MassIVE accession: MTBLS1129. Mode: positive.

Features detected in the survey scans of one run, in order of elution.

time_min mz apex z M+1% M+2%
4.00 956.364 5.9e3 - - -
4.00 836.444 4.5e3 - - -
4.00 881.715 1.0e4 - - -
4.00 788.840 7.7e3 - - -
4.00 837.191 5.1e3 - - -
4.00 956.502 4.9e3 - - -
4.00 799.422 3.9e3 - - -
4.00 956.643 3.6e3 - - -
4.00 728.961 3.2e3 - - -
4.00 236.999 2.5e3 - - -
4.01 883.903 4.4e3 - - -
4.01 831.682 4.3e3 - - -
4.01 999.129 3.7e3 - - -
4.01 836.563 3.7e3 2 122 -
4.01 705.379 3.3e3 - - -
4.01 273.956 1.2e4 - - -
4.01 231.908 7.4e3 - - -
4.02 882.468 1.8e4 - - -
4.02 832.721 8.8e3 - - -
4.02 760.403 4.3e3 - - -
4.02 808.581 3.6e3 - - -
4.03 882.579 1.4e4 - - -
4.03 881.467 1.3e4 - - -
4.03 785.251 4.1e3 - - -
4.03 764.263 3.7e3 - - -
4.03 806.565 2.4e3 - - -
4.03 992.900 5.8e3 - - -
4.03 942.497 4.9e3 - - -
4.04 797.057 1.6e4 - - -
4.04 936.674 6.4e3 - - -
4.04 940.434 5.5e3 - - -
4.04 883.789 4.7e3 - - -
4.04 782.563 3.9e3 - - -
4.04 832.331 3.4e3 - - -
4.04 831.563 5.5e3 - - -
4.04 842.611 3.1e3 - - -
4.05 841.339 1.6e4 - - -
4.05 257.979 3.6e3 - - -
4.05 946.753 3.0e3 - - -
4.05 414.337 4.9e3 - - -
4.05 844.499 4.5e3 - - -
4.05 942.559 3.7e3 - - -
4.05 829.558 3.1e3 - - -
4.06 835.864 6.9e3 - - -
4.06 462.267 6.0e3 - - -
4.06 631.256 4.5e3 - - -
4.06 842.446 4.3e3 - - -
4.06 631.382 2.9e3 - - -
4.06 554.246 6.2e3 - - -
4.06 844.660 3.1e3 - - -
4.06 560.263 2.9e3 - - -
4.07 942.440 3.1e3 - - -
4.07 841.393 1.3e4 - - -
4.07 794.472 7.7e3 - - -
4.08 239.969 6.3e3 - - -
4.08 758.560 6.3e3 - - -
4.08 846.947 5.6e3 2 65 -
4.08 846.781 4.2e3 3 149 -
4.08 847.284 4.0e3 - - -
4.08 842.289 4.2e3 - - -
4.08 780.557 4.0e3 - - -
4.08 759.584 3.9e3 - - -
4.09 658.746 7.4e3 - - -
4.09 992.711 5.0e3 - - -
4.09 759.402 4.5e3 - - -
4.09 890.887 7.1e3 - - -
4.09 782.576 4.0e3 - - -
4.09 936.684 3.7e3 - - -
4.10 857.097 9.5e3 - - -
4.10 427.265 3.0e3 - - -
4.10 794.373 8.9e3 - - -
4.10 916.135 8.1e3 - - -
4.11 989.676 3.8e3 - - -
4.11 891.461 3.0e3 - - -
4.12 282.907 2.6e3 - - -
4.12 219.896 3.2e3 - - -
4.13 658.702 5.8e3 - - -
4.13 296.118 4.2e3 - - -
4.13 936.556 3.3e3 - - -
4.14 299.111 6.0e3 - - -
4.14 721.482 5.5e3 - - -
4.14 841.505 6.0e3 - - -
4.15 756.546 7.1e3 - - -
4.15 988.585 7.7e3 - - -
4.15 759.575 2.6e3 - - -
4.16 988.529 8.8e3 - - -
4.16 890.828 6.3e3 - - -
4.16 988.880 5.7e3 - - -
4.16 784.588 3.3e3 - - -
4.16 988.764 6.7e3 - - -
4.16 991.178 2.9e3 - - -
4.17 789.431 3.5e3 - - -
4.17 758.569 5.1e3 - - -
4.17 832.605 3.8e3 - - -
4.17 794.623 2.7e3 - - -
4.17 987.707 2.5e3 - - -
4.18 756.691 4.3e3 - - -
4.18 780.543 2.9e3 - - -
4.18 760.592 3.3e3 - - -
4.19 272.933 6.4e3 - - -
4.19 824.835 3.4e3 - - -
4.19 213.145 2.6e3 - - -
4.20 239.966 6.9e3 - - -
4.20 257.975 3.8e3 - - -
4.21 890.647 4.1e3 - - -
4.21 907.152 3.8e3 - - -
4.21 487.154 3.1e3 - - -
4.21 992.648 2.8e3 - - -
4.22 261.110 4.3e3 - - -
4.22 357.137 3.5e3 - - -
4.22 782.566 2.9e3 - - -
4.22 237.002 2.4e3 - - -
4.23 950.061 8.9e3 - - -
4.23 831.518 8.7e3 - - -
4.23 266.174 7.6e3 - - -
4.23 836.076 5.6e3 - - -
4.23 798.172 7.4e3 - - -
4.23 934.495 5.0e3 - - -
4.23 997.816 3.1e3 - - -
4.24 867.491 9.3e3 - - -
4.24 950.206 6.4e3 - - -
4.24 239.969 7.9e3 - - -
4.26 307.181 6.8e3 - - -
4.26 658.703 2.4e3 - - -
4.26 851.953 5.8e3 - - -
4.26 314.134 5.1e3 - - -
4.26 852.121 3.4e3 - - -
4.27 929.036 9.8e3 - - -
4.27 786.420 5.4e3 - - -
4.27 257.979 4.0e3 - - -
4.27 219.899 3.8e3 - - -
4.27 688.553 3.6e3 - - -
4.27 439.162 5.3e3 - - -
4.27 292.076 4.3e3 - - -
4.28 479.141 1.0e4 1 19 103
4.28 231.910 5.2e3 - - -
4.28 290.075 9.5e3 - - -
4.29 929.313 5.2e3 - - -
4.29 929.497 2.4e3 - - -
4.29 890.771 3.6e3 1 56 -
4.30 202.217 6.9e3 - - -
4.30 907.056 3.6e3 - - -
4.30 353.229 6.3e3 - - -
4.30 882.471 4.2e3 - - -
4.31 282.907 3.3e3 - - -
4.31 721.288 3.6e3 - - -
4.31 784.585 3.4e3 - - -
4.32 163.074 2.9e3 - - -
4.32 219.896 4.1e3 - - -
4.32 757.352 2.8e3 - - -
4.34 272.936 7.2e3 - - -
4.34 257.975 4.4e3 - - -
4.34 918.315 2.8e3 - - -
4.35 199.184 9.1e3 - - -
4.35 721.437 2.4e3 - - -
4.37 760.580 3.1e3 - - -
4.37 488.294 1.7e4 1 23 -
4.37 252.636 1.6e4 2 29 -
4.37 432.309 4.8e3 - - -
4.37 337.253 4.1e3 - - -
4.37 448.305 3.5e3 - - -
4.38 414.299 6.6e3 - - -
4.39 245.138 5.7e3 - - -
4.39 163.074 4.3e3 - - -
4.39 56.966 2.7e3 - - -
4.40 323.083 3.1e3 - - -
4.40 780.550 2.6e3 - - -
4.40 167.551 2.5e3 - - -
4.40 721.385 2.4e3 - - -
4.40 246.151 9.6e3 - - -
4.40 282.903 3.2e3 - - -
4.40 585.273 2.6e3 - - -
4.41 257.979 4.5e3 - - -
4.41 785.593 3.7e3 - - -
4.42 210.186 2.9e3 - - -
4.45 257.131 2.7e3 - - -
4.45 187.055 2.6e3 - - -
4.45 873.667 2.6e3 - - -
4.46 464.282 1.3e4 1 28 -
4.46 538.251 8.3e3 - - -
4.46 657.235 4.9e3 - - -
4.47 873.267 3.3e3 - - -
4.49 901.832 3.0e3 - - -
4.49 219.899 4.3e3 - - -
4.51 192.138 2.9e3 - - -
4.51 101.950 8.2e3 - - -
4.53 90.526 3.9e3 - - -
4.54 181.121 1.1e4 - - -
4.54 219.896 3.9e3 - - -
4.54 353.143 2.5e3 - - -
4.56 557.219 6.7e3 - - -
4.56 464.282 5.0e3 1 32 -
4.56 257.975 4.5e3 - - -
4.57 538.251 3.1e3 - - -
4.59 265.193 4.5e3 - - -
4.60 287.173 1.0e4 1 15 -
4.60 265.190 5.0e3 - - -
4.62 367.135 7.9e3 - - -
4.63 282.903 3.7e3 - - -
4.64 219.899 4.3e3 - - -
